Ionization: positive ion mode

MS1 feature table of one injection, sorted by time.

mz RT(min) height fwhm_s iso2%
281.103 9.11 2.1e1 5 -
153.986 9.11 8.9e0 6 -
165.987 9.11 7.1e0 8 -
114.964 9.12 7.1e0 3 -
486.091 9.12 2.6e1 6 -
169.978 9.12 1.2e1 2 -
235.012 9.12 1.0e1 6 -
222.044 9.12 8.1e0 3 -
143.962 9.14 1.8e1 9 -
121.066 9.15 5.5e1 9 -
449.264 9.15 1.4e1 4 -
267.121 9.17 4.7e1 7 -
425.133 9.17 2.9e1 6 -
790.366 9.17 2.5e1 2 -
475.252 9.17 1.8e1 7 -
102.092 9.17 1.3e1 5 -
106.079 9.17 1.1e1 7 -
426.126 9.17 1.0e1 4 -
186.957 9.18 3.8e1 7 -
466.217 9.18 3.8e1 4 -
410.164 9.18 2.6e1 5 -
489.096 9.18 1.6e1 6 -
147.065 9.18 1.1e1 7 -
419.230 9.20 3.8e1 6 -
158.004 9.20 3.0e1 18 -
113.967 9.23 5.8e1 7 -
130.966 9.23 4.9e1 13 -
130.009 9.23 1.4e1 7 -
417.242 9.23 9.1e0 3 -
117.959 9.26 1.0e1 4 -
258.892 9.26 9.1e0 3 -
140.995 9.27 1.1e1 5 -
149.956 9.27 1.0e1 5 -
112.520 9.27 7.9e0 5 -
139.988 9.29 2.7e1 11 -
141.961 9.29 4.9e1 6 -
277.181 9.29 1.4e1 4 -
126.957 9.30 9.0e0 6 -
236.938 9.30 7.1e0 3 -
186.959 9.32 4.8e1 12 -
100.006 9.32 8.1e0 4 -
102.006 9.33 1.3e1 4 -
184.985 9.34 1.6e1 4 -
128.954 9.34 5.1e1 7 -
130.968 9.34 4.7e1 13 -
102.087 9.34 9.1e0 5 -
171.994 9.35 9.8e0 9 -
102.012 9.36 7.8e0 3 -
111.522 9.37 1.6e1 4 -
115.967 9.40 1.8e1 3 -
158.003 9.40 3.1e1 6 -
112.514 9.40 8.1e0 4 -
100.508 9.42 2.5e1 31 -
102.015 9.43 1.2e1 2 -
141.959 9.44 5.2e1 24 -
111.517 9.44 1.9e1 4 -
110.017 9.46 3.6e1 40 -
117.957 9.47 1.2e1 7 -
100.009 9.47 1.1e1 5 -
112.518 9.47 1.1e1 8 -
128.951 9.48 4.5e1 5 -
141.965 9.50 5.5e1 7 -
111.983 9.50 2.1e1 21 -
112.960 9.50 1.6e1 7 -
186.959 9.52 4.5e1 10 -
143.960 9.52 2.5e1 3 -
165.988 9.52 9.1e0 8 -
115.963 9.53 2.2e1 4 -
102.014 9.53 1.2e1 6 -
100.510 9.55 2.4e1 4 -
337.276 9.56 1.3e1 7 -
184.985 9.56 2.2e1 6 -
139.991 9.57 2.4e1 3 -
156.959 9.57 1.0e1 4 -
144.984 9.60 7.1e0 4 -
141.959 9.61 4.6e1 5 -
100.507 9.61 2.7e1 11 -
112.521 9.61 8.1e0 7 -
143.962 9.63 1.6e1 5 -
115.963 9.64 1.7e1 5 -
141.962 9.65 5.2e1 9 -
145.927 9.65 9.7e0 6 -
130.967 9.67 4.7e1 22 -
101.072 9.67 8.8e0 6 -
111.983 9.68 2.2e1 15 -
158.005 9.69 2.9e1 18 -
241.886 9.69 1.9e1 4 -
112.516 9.69 9.1e0 5 -
143.959 9.70 1.5e1 10 -
139.987 9.71 3.1e1 7 -
102.091 9.72 1.0e1 5 -
115.965 9.74 2.1e1 6 -
184.979 9.74 1.5e1 5 -
143.037 9.74 7.7e0 6 -
112.516 9.75 1.0e1 3 -
171.993 9.76 1.1e1 6 -
236.931 9.76 7.1e0 3 -
102.012 9.77 9.1e0 4 -
126.966 9.77 7.1e0 5 -
1179.362 9.78 1.9e1 3 -
953.275 9.78 1.8e1 4 -
113.011 9.78 1.2e1 3 -
100.510 9.79 2.1e1 4 -
114.971 9.79 1.2e1 5 -
954.668 9.79 7.3e0 3 -
946.477 9.80 8.5e0 5 -
943.480 9.81 1.1e1 4 -
1183.399 9.81 9.2e0 3 -
1179.867 9.82 1.7e1 5 -
1191.601 9.82 1.6e1 8 -
115.969 9.83 2.0e1 4 -
156.971 9.83 1.5e1 4 -
944.267 9.83 1.5e1 4 -
947.865 9.83 8.1e0 4 -
102.090 9.83 7.1e0 4 -
1191.120 9.84 1.6e1 5 -
953.697 9.85 1.0e1 5 -
144.981 9.85 1.0e1 5 -
1183.870 9.88 1.2e1 3 -
953.269 9.88 1.1e1 3 -
154.996 9.89 1.9e1 4 -
1179.625 9.89 1.7e1 7 -
169.972 9.89 1.2e1 4 -
102.013 9.89 1.1e1 5 -
1179.095 9.90 1.2e1 4 -
183.082 9.91 2.7e1 6 -
143.964 9.91 2.3e1 4 -
115.965 9.93 2.1e1 10 -
154.991 9.94 1.5e1 7 -
169.975 9.94 1.4e1 4 -
159.969 9.95 9.1e0 6 -
113.012 9.96 1.0e1 9 -
102.013 9.97 1.2e1 3 -
101.068 9.98 1.1e1 2 -
165.988 9.98 9.1e0 7 -
169.979 9.99 1.3e1 4 -
258.874 9.99 1.1e1 3 -
130.967 10.00 4.5e1 14 -
139.985 10.00 2.3e1 5 -
186.955 10.04 4.0e1 4 -
102.085 10.04 9.1e0 2 -
128.951 10.05 3.7e1 18 -
139.987 10.05 2.6e1 10 -
143.045 10.05 8.1e0 4 -
111.982 10.06 1.6e1 5 -
145.926 10.08 1.2e1 5 -
117.933 10.08 7.2e0 4 -
111.519 10.09 2.1e1 28 -
143.962 10.09 1.7e1 11 -
186.960 10.10 4.6e1 15 -
110.017 10.10 3.5e1 33 -
141.959 10.11 5.2e1 11 -
460.268 10.11 5.0e1 9 -
337.245 10.11 8.1e0 5 -
446.245 10.12 2.4e1 4 -
101.068 10.12 1.0e1 2 -
415.212 10.13 4.4e1 6 -
111.522 10.13 2.2e1 5 -
415.206 10.14 5.3e1 9 -
112.959 10.14 1.4e1 5 -
102.091 10.14 9.1e0 5 -
158.003 10.16 3.0e1 16 -
102.020 10.16 1.2e1 3 -
346.290 10.17 2.3e1 4 -
130.008 10.17 1.5e1 9 -
113.013 10.18 1.2e1 9 -
114.974 10.19 8.1e0 4 -
171.993 10.20 1.3e1 5 -
100.008 10.20 1.0e1 5 -
112.955 10.21 1.0e1 5 -
113.015 10.22 1.4e1 4 -
346.297 10.23 4.2e1 6 -
277.219 10.24 1.0e1 4 -
347.308 10.24 1.0e1 3 -
360.310 10.25 4.1e1 10 -
335.256 10.27 3.2e1 4 -
368.142 10.27 2.8e1 4 -
147.965 10.27 8.8e0 4 -
367.142 10.28 4.6e1 4 -
111.518 10.29 2.4e1 7 -
156.989 10.29 7.3e0 4 -
732.289 10.30 1.3e1 4 -
140.990 10.30 1.3e1 4 -
261.221 10.31 3.7e1 3 -
111.982 10.31 1.9e1 5 -
158.007 10.31 1.8e1 9 -
368.646 10.31 1.1e1 6 -
135.123 10.31 1.1e1 5 -
141.962 10.32 5.7e1 11 -
366.146 10.32 3.7e1 9 -
369.134 10.32 1.2e1 5 -
101.077 10.32 9.1e0 4 -
130.969 10.33 3.2e1 8 -
143.956 10.33 1.6e1 11 -
186.957 10.33 3.6e1 3 -
337.244 10.33 1.8e1 5 -
569.232 10.33 1.1e1 6 -
677.365 10.34 2.3e1 6 -
569.223 10.34 2.0e1 4 -
695.394 10.35 4.2e1 8 -
